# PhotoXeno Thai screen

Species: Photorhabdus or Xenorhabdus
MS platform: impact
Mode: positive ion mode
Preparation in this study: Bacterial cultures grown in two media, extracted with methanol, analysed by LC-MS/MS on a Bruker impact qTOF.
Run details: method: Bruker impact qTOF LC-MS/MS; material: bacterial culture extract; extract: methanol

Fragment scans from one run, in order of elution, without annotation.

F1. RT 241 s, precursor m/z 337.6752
```
115.0857 Th, 42
116.0696 Th, 60
129.1013 Th, 64
130.0490 Th, 196
136.0753 Th, 116
143.1173 Th, 816
144.1205 Th, 56
147.0761 Th, 316
171.1126 Th, 152
227.1027 Th, 126
233.1282 Th, 231
244.1292 Th, 1000
245.1320 Th, 99
261.1235 Th, 119
```

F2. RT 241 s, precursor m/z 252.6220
```
103.0529 Th, 205
110.0701 Th, 487
112.0839 Th, 50
116.0699 Th, 88
120.0798 Th, 1000
121.0833 Th, 51
129.1004 Th, 252
130.0618 Th, 49
155.0821 Th, 68
156.0766 Th, 207
183.1484 Th, 61
223.1562 Th, 79
235.1180 Th, 67
242.1994 Th, 49
```

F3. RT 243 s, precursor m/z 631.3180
```
129.1016 Th, 76
147.0759 Th, 175
155.0812 Th, 89
215.1388 Th, 626
216.1419 Th, 89
229.1546 Th, 99
244.1290 Th, 1000
245.1315 Th, 115
272.1355 Th, 84
272.1603 Th, 180
385.2441 Th, 370
386.2472 Th, 96
391.1973 Th, 86
631.3225 Th, 913
```

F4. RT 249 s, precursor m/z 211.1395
```
98.0591 Th, 794
110.0701 Th, 51
112.0254 Th, 78
113.0708 Th, 49
114.0906 Th, 290
126.0776 Th, 54
127.0860 Th, 66
137.0710 Th, 62
138.1272 Th, 431
153.0655 Th, 200
154.0732 Th, 1000
155.0783 Th, 53
155.1540 Th, 186
183.1496 Th, 296
```

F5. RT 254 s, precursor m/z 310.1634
```
101.1065 Th, 40
104.0518 Th, 927
120.0799 Th, 153
129.1016 Th, 188
130.0856 Th, 117
147.1120 Th, 285
217.1333 Th, 268
226.1547 Th, 108
244.1653 Th, 1000
245.1287 Th, 110
245.1487 Th, 86
245.1683 Th, 124
286.1660 Th, 55
```

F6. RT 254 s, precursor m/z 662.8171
```
110.0706 Th, 85
116.0699 Th, 87
203.1021 Th, 100
217.1179 Th, 35
231.0977 Th, 74
253.1301 Th, 44
312.1931 Th, 37
326.1706 Th, 39
415.2194 Th, 126
441.2355 Th, 41
547.7769 Th, 38
605.2917 Th, 79
605.7924 Th, 56
662.8223 Th, 1000
```

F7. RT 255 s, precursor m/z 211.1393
```
98.0590 Th, 762
114.0905 Th, 468
126.0421 Th, 89
127.0858 Th, 161
137.0717 Th, 119
137.1069 Th, 124
138.1267 Th, 525
153.0658 Th, 120
154.0732 Th, 1000
155.0789 Th, 149
155.1533 Th, 196
166.1211 Th, 131
183.1494 Th, 540
184.1509 Th, 104
```

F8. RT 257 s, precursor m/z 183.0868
```
97.9668 Th, 45
110.0701 Th, 73
111.0548 Th, 60
113.0300 Th, 45
115.0530 Th, 1000
116.0548 Th, 111
120.0809 Th, 53
123.0419 Th, 49
135.0904 Th, 149
140.0477 Th, 107
141.0548 Th, 67
142.0650 Th, 90
167.0593 Th, 93
168.0660 Th, 98
```

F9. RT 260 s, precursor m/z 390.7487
```
129.1016 Th, 108
130.0488 Th, 85
147.0758 Th, 303
169.1336 Th, 52
181.1335 Th, 73
183.1490 Th, 82
197.1281 Th, 52
197.1642 Th, 66
211.1440 Th, 65
227.1027 Th, 96
244.1288 Th, 1000
245.1318 Th, 99
323.2443 Th, 48
341.2545 Th, 128
```

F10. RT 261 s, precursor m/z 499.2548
```
129.1014 Th, 169
187.1077 Th, 181
211.1438 Th, 179
215.1391 Th, 160
217.1178 Th, 534
243.1336 Th, 139
244.1294 Th, 318
314.1707 Th, 1000
315.1740 Th, 155
328.6787 Th, 205
390.7525 Th, 127
391.2034 Th, 128
474.2092 Th, 276
490.2513 Th, 120
```

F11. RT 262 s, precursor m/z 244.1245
```
95.0576 Th, 153
97.0749 Th, 52
103.0520 Th, 107
110.0703 Th, 1000
111.0735 Th, 115
120.0808 Th, 212
129.1020 Th, 47
130.0640 Th, 54
130.0835 Th, 54
146.0595 Th, 94
172.1238 Th, 53
178.1332 Th, 232
179.1373 Th, 60
223.1547 Th, 63
```

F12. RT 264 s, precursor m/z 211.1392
```
96.0790 Th, 44
98.0589 Th, 1000
99.0622 Th, 66
110.0589 Th, 87
114.0904 Th, 694
127.0855 Th, 117
138.1270 Th, 591
139.1302 Th, 64
153.0655 Th, 75
154.0730 Th, 428
155.1538 Th, 104
166.1229 Th, 68
183.1492 Th, 303
194.1179 Th, 76
```

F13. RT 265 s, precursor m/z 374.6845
```
102.0537 Th, 119
104.0517 Th, 139
129.1015 Th, 125
147.1122 Th, 232
167.0813 Th, 783
185.0919 Th, 384
215.0846 Th, 93
217.1333 Th, 232
226.1547 Th, 101
233.0952 Th, 331
244.1652 Th, 1000
245.1289 Th, 93
245.1486 Th, 113
245.1677 Th, 116
```

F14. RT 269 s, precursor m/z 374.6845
```
102.0539 Th, 107
104.0518 Th, 122
129.1014 Th, 116
147.1122 Th, 182
167.0813 Th, 747
185.0917 Th, 369
215.0845 Th, 99
217.1334 Th, 217
226.1547 Th, 89
233.0952 Th, 344
244.1652 Th, 1000
245.1290 Th, 99
245.1485 Th, 136
245.1674 Th, 122
```

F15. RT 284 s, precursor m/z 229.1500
```
97.0269 Th, 105
97.9682 Th, 117
105.0685 Th, 1000
110.0703 Th, 565
118.0419 Th, 111
130.0844 Th, 130
153.1066 Th, 143
155.0600 Th, 213
157.1014 Th, 102
168.0622 Th, 102
178.1310 Th, 232
192.9814 Th, 114
220.0751 Th, 114
223.1519 Th, 111
```

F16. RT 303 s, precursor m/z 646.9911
```
120.0797 Th, 217
230.1134 Th, 279
323.1716 Th, 334
331.1616 Th, 282
419.7202 Th, 301
428.2136 Th, 1000
429.2164 Th, 269
447.2243 Th, 237
611.6484 Th, 187
611.9822 Th, 235
616.8301 Th, 189
644.3395 Th, 392
645.3402 Th, 256
646.9968 Th, 666
```

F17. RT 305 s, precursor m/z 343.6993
```
112.0859 Th, 202
120.0799 Th, 139
142.0969 Th, 399
155.0809 Th, 102
156.0943 Th, 153
157.1078 Th, 116
169.1082 Th, 193
186.1350 Th, 99
197.1031 Th, 166
214.1295 Th, 651
217.1332 Th, 74
229.1544 Th, 1000
230.1578 Th, 114
311.1825 Th, 131
```

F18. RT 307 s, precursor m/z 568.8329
```
129.1015 Th, 44
213.0872 Th, 48
230.1133 Th, 1000
231.1164 Th, 96
468.2454 Th, 45
568.8369 Th, 106
```

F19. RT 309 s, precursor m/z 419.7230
```
133.0599 Th, 69
155.0811 Th, 150
183.1490 Th, 121
213.0866 Th, 114
217.1335 Th, 119
230.1133 Th, 1000
231.1165 Th, 97
245.1279 Th, 98
252.1341 Th, 88
337.2230 Th, 260
338.2260 Th, 47
365.2179 Th, 210
399.2024 Th, 95
```

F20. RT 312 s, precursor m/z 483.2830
```
183.1488 Th, 88
211.1438 Th, 117
215.1387 Th, 1000
216.1418 Th, 116
308.1973 Th, 41
316.1864 Th, 60
417.7400 Th, 58
474.2819 Th, 75
474.7820 Th, 40
```

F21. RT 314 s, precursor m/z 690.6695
```
120.0795 Th, 161
212.1396 Th, 113
323.1718 Th, 318
331.1611 Th, 274
428.2141 Th, 1000
429.2159 Th, 239
485.2405 Th, 197
485.7417 Th, 117
655.3284 Th, 122
655.6614 Th, 144
682.3493 Th, 130
682.8521 Th, 134
688.3639 Th, 118
690.6759 Th, 912
```

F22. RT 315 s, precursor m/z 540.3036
```
183.1124 Th, 47
200.1390 Th, 615
201.1421 Th, 56
215.1387 Th, 1000
216.1418 Th, 113
228.1340 Th, 273
308.1965 Th, 61
316.1863 Th, 91
417.7397 Th, 126
418.2405 Th, 54
426.7454 Th, 70
537.3026 Th, 47
```

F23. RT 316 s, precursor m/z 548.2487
```
155.1174 Th, 55
183.1129 Th, 40
200.1392 Th, 258
228.1340 Th, 96
229.1546 Th, 434
326.2072 Th, 1000
437.7363 Th, 93
```

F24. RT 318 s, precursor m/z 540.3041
```
183.1126 Th, 41
200.1391 Th, 599
201.1417 Th, 56
215.1388 Th, 1000
216.1418 Th, 110
228.1342 Th, 268
308.1966 Th, 56
316.1863 Th, 90
417.7400 Th, 112
418.2403 Th, 62
426.7454 Th, 70
537.3025 Th, 46
```

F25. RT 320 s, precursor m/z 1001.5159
```
136.0749 Th, 348
169.1330 Th, 349
197.1276 Th, 430
215.1382 Th, 438
292.1285 Th, 574
310.2126 Th, 306
367.2332 Th, 230
421.1718 Th, 506
581.3651 Th, 842
582.3679 Th, 253
617.2915 Th, 287
730.3744 Th, 473
787.3927 Th, 357
1001.5199 Th, 1000
```

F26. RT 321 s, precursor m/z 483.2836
```
116.0701 Th, 52
183.1487 Th, 110
211.1433 Th, 129
215.1388 Th, 1000
216.1422 Th, 124
308.1960 Th, 40
316.1866 Th, 62
417.7392 Th, 57
474.2816 Th, 96
474.7830 Th, 43
483.2874 Th, 43
```

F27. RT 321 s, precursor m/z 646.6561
```
120.0797 Th, 235
230.1134 Th, 1000
244.1284 Th, 255
323.1709 Th, 252
331.1609 Th, 235
419.7197 Th, 292
420.2211 Th, 163
428.2143 Th, 929
429.2166 Th, 249
611.6471 Th, 241
611.9819 Th, 214
616.8304 Th, 280
617.3307 Th, 202
646.6626 Th, 869
```

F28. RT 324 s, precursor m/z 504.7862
```
116.0696 Th, 123
173.1285 Th, 61
213.0866 Th, 72
226.1188 Th, 48
229.1546 Th, 104
230.1133 Th, 1000
231.1161 Th, 100
468.2447 Th, 52
```

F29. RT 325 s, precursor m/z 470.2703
```
217.1332 Th, 120
229.1544 Th, 1000
230.1576 Th, 95
245.1280 Th, 75
404.7268 Th, 50
470.2739 Th, 108
```

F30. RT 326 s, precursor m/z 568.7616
```
116.0696 Th, 416
183.1492 Th, 273
186.1236 Th, 1000
201.1231 Th, 382
211.1432 Th, 342
214.1195 Th, 504
229.1540 Th, 727
230.1131 Th, 283
244.1291 Th, 296
284.1250 Th, 373
312.1563 Th, 270
326.2079 Th, 567
397.2078 Th, 273
413.2220 Th, 497
```

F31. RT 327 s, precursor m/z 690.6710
```
217.1335 Th, 254
245.1283 Th, 435
323.1718 Th, 195
326.2070 Th, 182
344.1815 Th, 609
360.1917 Th, 1000
361.1950 Th, 239
428.2139 Th, 672
588.3026 Th, 415
620.2746 Th, 493
621.2757 Th, 181
627.3480 Th, 186
687.3772 Th, 273
690.6750 Th, 546
```

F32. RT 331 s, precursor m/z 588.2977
```
110.0702 Th, 146
116.0698 Th, 319
120.0803 Th, 183
183.1488 Th, 367
211.1435 Th, 239
212.1032 Th, 140
215.1385 Th, 286
217.1326 Th, 190
229.1546 Th, 1000
244.1282 Th, 208
245.1284 Th, 180
263.1386 Th, 244
342.2382 Th, 298
360.1915 Th, 395
```

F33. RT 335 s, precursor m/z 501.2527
```
116.0699 Th, 101
133.0603 Th, 51
155.0808 Th, 44
173.1286 Th, 97
183.1489 Th, 52
213.0869 Th, 83
215.1389 Th, 95
229.1178 Th, 74
229.1540 Th, 141
230.1133 Th, 1000
231.1164 Th, 95
337.2224 Th, 62
365.2170 Th, 70
```

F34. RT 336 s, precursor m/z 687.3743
```
110.0701 Th, 312
183.1489 Th, 160
211.1436 Th, 175
215.1386 Th, 112
223.1549 Th, 377
229.1543 Th, 1000
230.1574 Th, 110
249.0982 Th, 80
251.1499 Th, 518
252.1518 Th, 62
326.2067 Th, 88
362.1812 Th, 53
439.2907 Th, 238
461.2870 Th, 119
```

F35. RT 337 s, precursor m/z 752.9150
```
215.1388 Th, 1000
216.1420 Th, 115
226.1191 Th, 96
229.1546 Th, 56
316.1861 Th, 147
340.1614 Th, 172
453.2451 Th, 192
540.2769 Th, 73
635.3502 Th, 110
636.3414 Th, 70
638.3489 Th, 113
653.3601 Th, 676
654.3629 Th, 208
689.4321 Th, 61
```

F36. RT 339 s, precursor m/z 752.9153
```
215.1388 Th, 1000
216.1420 Th, 108
226.1188 Th, 92
316.1870 Th, 130
340.1617 Th, 160
453.2452 Th, 201
540.2766 Th, 61
545.2938 Th, 54
635.3497 Th, 117
636.3408 Th, 81
638.3497 Th, 125
653.3604 Th, 727
654.3628 Th, 233
655.3661 Th, 52
```

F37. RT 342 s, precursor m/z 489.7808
```
106.0491 Th, 98
116.0696 Th, 613
136.0753 Th, 123
173.1285 Th, 388
201.1232 Th, 156
203.1026 Th, 226
226.1187 Th, 181
229.1547 Th, 695
235.1440 Th, 118
263.1403 Th, 113
326.2074 Th, 1000
327.2102 Th, 174
340.1621 Th, 224
453.2443 Th, 240
```

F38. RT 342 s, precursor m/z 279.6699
```
191.0852 Th, 58
192.0931 Th, 373
193.0963 Th, 60
203.0857 Th, 130
204.0922 Th, 79
205.1008 Th, 198
220.0882 Th, 1000
221.0923 Th, 177
235.1107 Th, 145
```

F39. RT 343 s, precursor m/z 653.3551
```
120.0795 Th, 86
126.0539 Th, 67
171.1491 Th, 146
197.1289 Th, 68
199.1439 Th, 120
229.1544 Th, 100
244.1292 Th, 138
245.1133 Th, 323
263.1394 Th, 294
326.2070 Th, 140
360.1917 Th, 1000
361.1947 Th, 139
459.2586 Th, 94
583.3219 Th, 68
```

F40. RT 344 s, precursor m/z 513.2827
```
171.1489 Th, 266
199.1438 Th, 184
227.1024 Th, 41
245.1129 Th, 1000
246.1163 Th, 113
342.1808 Th, 70
414.2184 Th, 194
414.7199 Th, 85
455.2645 Th, 105
472.2917 Th, 46
```

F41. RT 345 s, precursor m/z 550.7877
```
136.0748 Th, 88
213.0866 Th, 53
217.1331 Th, 46
230.1132 Th, 1000
231.1162 Th, 96
235.1440 Th, 113
245.1279 Th, 51
263.1388 Th, 91
337.2229 Th, 120
365.2178 Th, 135
419.7266 Th, 56
```

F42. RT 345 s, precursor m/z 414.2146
```
110.0706 Th, 249
115.0856 Th, 44
116.0697 Th, 1000
120.0806 Th, 101
129.1017 Th, 94
149.0227 Th, 100
183.1490 Th, 73
213.1219 Th, 70
215.1383 Th, 65
217.1323 Th, 71
229.1527 Th, 58
356.1357 Th, 45
371.7679 Th, 46
384.1342 Th, 151
```

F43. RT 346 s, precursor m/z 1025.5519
```
245.1144 Th, 111
342.1812 Th, 167
373.1720 Th, 72
455.2650 Th, 222
472.2917 Th, 76
583.3228 Th, 463
584.3260 Th, 139
653.4013 Th, 77
781.4567 Th, 391
782.4595 Th, 176
827.4244 Th, 1000
828.4274 Th, 443
829.4295 Th, 105
1025.5552 Th, 649
```

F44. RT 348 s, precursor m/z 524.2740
```
171.1128 Th, 58
171.1494 Th, 49
229.1546 Th, 1000
230.1576 Th, 118
376.2169 Th, 56
398.7453 Th, 49
412.7426 Th, 48
425.2099 Th, 284
425.7108 Th, 130
441.7636 Th, 409
442.2653 Th, 211
461.2684 Th, 108
461.7710 Th, 58
470.2745 Th, 97
```

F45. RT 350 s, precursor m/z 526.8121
```
116.0699 Th, 116
171.1491 Th, 81
199.1440 Th, 55
213.1237 Th, 62
229.1547 Th, 993
230.1574 Th, 111
412.7438 Th, 55
425.2095 Th, 329
425.7094 Th, 150
441.7635 Th, 332
442.2652 Th, 168
461.2684 Th, 81
470.2747 Th, 66
526.8165 Th, 1000
```

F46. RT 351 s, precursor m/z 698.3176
```
116.0701 Th, 184
217.0818 Th, 407
229.1544 Th, 1000
230.1144 Th, 160
230.1577 Th, 125
244.1297 Th, 230
245.1138 Th, 170
288.1203 Th, 244
326.2068 Th, 125
440.2498 Th, 156
554.7697 Th, 252
555.2710 Th, 189
590.2875 Th, 146
698.3239 Th, 697
```

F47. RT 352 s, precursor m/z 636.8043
```
116.0698 Th, 78
169.1336 Th, 167
197.1279 Th, 239
213.1590 Th, 123
229.1546 Th, 1000
230.1577 Th, 90
244.1292 Th, 108
310.2125 Th, 206
312.1914 Th, 106
326.2070 Th, 128
409.2806 Th, 213
410.2831 Th, 70
425.2761 Th, 214
440.2497 Th, 74
```

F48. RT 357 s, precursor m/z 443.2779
```
102.0534 Th, 47
110.0703 Th, 142
116.0697 Th, 1000
120.0795 Th, 140
136.0748 Th, 117
155.0814 Th, 118
183.1483 Th, 97
217.1333 Th, 130
229.1537 Th, 90
233.1287 Th, 67
240.1962 Th, 66
245.1271 Th, 85
261.1241 Th, 100
337.2240 Th, 63
```

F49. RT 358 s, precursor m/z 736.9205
```
116.0699 Th, 221
120.0797 Th, 100
212.1027 Th, 84
213.1230 Th, 1000
214.1261 Th, 131
215.1382 Th, 112
217.1330 Th, 228
229.1544 Th, 219
243.1334 Th, 101
244.1309 Th, 89
245.1280 Th, 301
263.1381 Th, 96
326.2074 Th, 93
360.1916 Th, 285
```

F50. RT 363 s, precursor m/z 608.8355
```
116.0699 Th, 68
133.0597 Th, 75
136.0748 Th, 192
155.0811 Th, 154
183.1493 Th, 118
185.1646 Th, 129
213.0868 Th, 117
213.1595 Th, 127
217.1337 Th, 111
230.1137 Th, 1000
231.1164 Th, 110
245.1280 Th, 92
337.2236 Th, 151
365.2184 Th, 116
```

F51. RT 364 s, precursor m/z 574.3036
```
110.0701 Th, 111
116.0696 Th, 320
120.0800 Th, 80
171.1492 Th, 334
187.1072 Th, 190
199.1440 Th, 161
215.1025 Th, 66
215.1388 Th, 201
229.1547 Th, 121
426.2172 Th, 169
426.7193 Th, 83
474.7440 Th, 1000
475.2454 Th, 563
475.7464 Th, 129
```

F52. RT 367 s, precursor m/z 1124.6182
```
342.1814 Th, 180
344.1818 Th, 167
455.2649 Th, 240
472.2399 Th, 129
555.3295 Th, 85
583.3231 Th, 638
584.3263 Th, 217
653.4012 Th, 86
781.4565 Th, 537
782.4600 Th, 244
926.4891 Th, 1000
927.4923 Th, 522
928.4951 Th, 136
1124.6212 Th, 825
```

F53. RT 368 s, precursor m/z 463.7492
```
110.0710 Th, 115
116.0697 Th, 861
120.0808 Th, 114
171.1476 Th, 104
213.1234 Th, 225
215.1390 Th, 148
229.1546 Th, 1000
230.1582 Th, 114
244.1301 Th, 137
263.1396 Th, 100
326.2093 Th, 172
407.6776 Th, 459
408.1768 Th, 198
408.6819 Th, 116
```

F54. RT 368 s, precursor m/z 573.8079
```
171.1490 Th, 158
199.1444 Th, 130
425.2095 Th, 52
426.2173 Th, 72
474.7440 Th, 1000
475.2457 Th, 538
475.7472 Th, 158
573.8119 Th, 91
```

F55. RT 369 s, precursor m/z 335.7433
```
120.0804 Th, 399
129.1017 Th, 239
130.0862 Th, 151
132.1015 Th, 137
147.1121 Th, 702
169.1342 Th, 212
171.1492 Th, 1000
172.1524 Th, 156
185.1643 Th, 698
197.1283 Th, 148
199.1440 Th, 421
213.1599 Th, 787
260.1966 Th, 864
263.1368 Th, 294
```

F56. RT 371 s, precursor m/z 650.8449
```
173.1280 Th, 46
201.1233 Th, 155
213.0871 Th, 48
230.1133 Th, 1000
231.1164 Th, 95
244.1294 Th, 70
300.1917 Th, 216
337.2235 Th, 65
365.2180 Th, 81
463.2547 Th, 77
594.3240 Th, 88
609.3382 Th, 43
650.8497 Th, 55
```

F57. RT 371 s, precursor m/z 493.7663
```
116.0697 Th, 1000
136.0750 Th, 161
155.0802 Th, 53
183.1486 Th, 70
217.1336 Th, 62
229.1544 Th, 128
235.1439 Th, 165
245.1283 Th, 74
263.1386 Th, 120
337.2234 Th, 121
365.2178 Th, 128
379.6971 Th, 64
399.2026 Th, 87
491.8367 Th, 47
```

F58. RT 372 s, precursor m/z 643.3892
```
116.0699 Th, 280
155.0811 Th, 135
183.1496 Th, 145
211.1452 Th, 191
217.1340 Th, 154
229.1546 Th, 1000
244.1291 Th, 600
245.1300 Th, 140
268.1654 Th, 112
326.2071 Th, 292
342.2391 Th, 383
387.2383 Th, 244
415.2340 Th, 140
643.3801 Th, 872
```

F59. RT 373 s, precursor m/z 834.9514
```
116.0707 Th, 217
136.0757 Th, 196
181.0968 Th, 235
213.1236 Th, 265
215.1385 Th, 321
229.1540 Th, 1000
230.1126 Th, 392
230.1588 Th, 270
244.1311 Th, 373
292.1298 Th, 390
326.2061 Th, 423
365.2186 Th, 233
421.1702 Th, 363
834.9571 Th, 861
```

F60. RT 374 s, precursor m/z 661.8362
```
104.0514 Th, 64
116.0692 Th, 204
147.0756 Th, 67
201.1229 Th, 57
212.1017 Th, 49
215.1386 Th, 85
227.1025 Th, 71
229.1545 Th, 229
230.1135 Th, 343
244.1293 Th, 1000
245.1292 Th, 113
326.2062 Th, 93
440.2484 Th, 80
657.3675 Th, 53
```
